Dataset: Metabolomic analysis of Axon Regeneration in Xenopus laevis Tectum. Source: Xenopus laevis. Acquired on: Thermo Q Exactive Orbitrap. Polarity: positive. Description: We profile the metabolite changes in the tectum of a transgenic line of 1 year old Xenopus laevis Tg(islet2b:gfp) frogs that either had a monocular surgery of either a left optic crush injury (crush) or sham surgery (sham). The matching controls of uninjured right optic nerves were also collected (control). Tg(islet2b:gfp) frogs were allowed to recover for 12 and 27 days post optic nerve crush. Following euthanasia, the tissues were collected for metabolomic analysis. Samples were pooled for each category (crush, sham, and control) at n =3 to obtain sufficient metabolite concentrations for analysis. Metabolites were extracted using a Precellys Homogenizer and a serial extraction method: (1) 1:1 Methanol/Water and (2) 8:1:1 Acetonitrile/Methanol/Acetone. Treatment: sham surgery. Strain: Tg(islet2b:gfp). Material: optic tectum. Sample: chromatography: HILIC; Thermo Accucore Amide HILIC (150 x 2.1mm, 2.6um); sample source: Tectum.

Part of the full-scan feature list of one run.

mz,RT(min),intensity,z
98.0966,1.51,4.6e4,-
70.0657,1.53,5.3e4,-
174.1120,1.53,3.8e4,-
621.4381,1.56,1.0e5,-
83.0667,1.56,4.1e4,-
416.2264,1.58,3.7e5,1
321.1298,1.58,1.7e5,-
116.0319,1.58,1.6e5,-
390.2391,1.58,1.0e5,-
508.3464,1.58,8.3e4,-
133.0582,1.58,3.9e4,-
284.3383,1.60,1.5e5,-
320.2936,1.60,1.3e5,-
479.2947,1.60,9.6e4,-
560.3259,1.60,9.0e4,-
393.2080,1.60,8.9e4,-
327.2001,1.60,8.8e4,-
146.0807,1.60,7.2e4,-
176.0912,1.60,5.6e4,-
540.3721,1.60,4.9e4,-
107.0703,1.60,4.0e4,-
98.0714,1.60,3.6e4,-
761.5859,1.62,6.5e4,-
164.0814,1.62,6.2e4,-
209.1207,1.62,5.2e4,-
484.4343,1.62,5.1e4,-
766.5562,1.62,4.3e4,-
296.1694,1.62,4.3e4,-
178.1068,1.62,3.4e4,-
254.1589,1.63,5.8e4,-
168.1127,1.63,4.4e4,-
252.2160,1.65,8.2e4,-
294.2264,1.65,5.6e4,-
164.0913,1.65,5.3e4,-
433.2822,1.67,2.5e5,-
826.6741,1.67,1.6e5,1
514.2911,1.67,1.3e5,-
133.0856,1.67,9.5e4,-
113.0709,1.67,8.9e4,-
226.1278,1.67,8.6e4,-
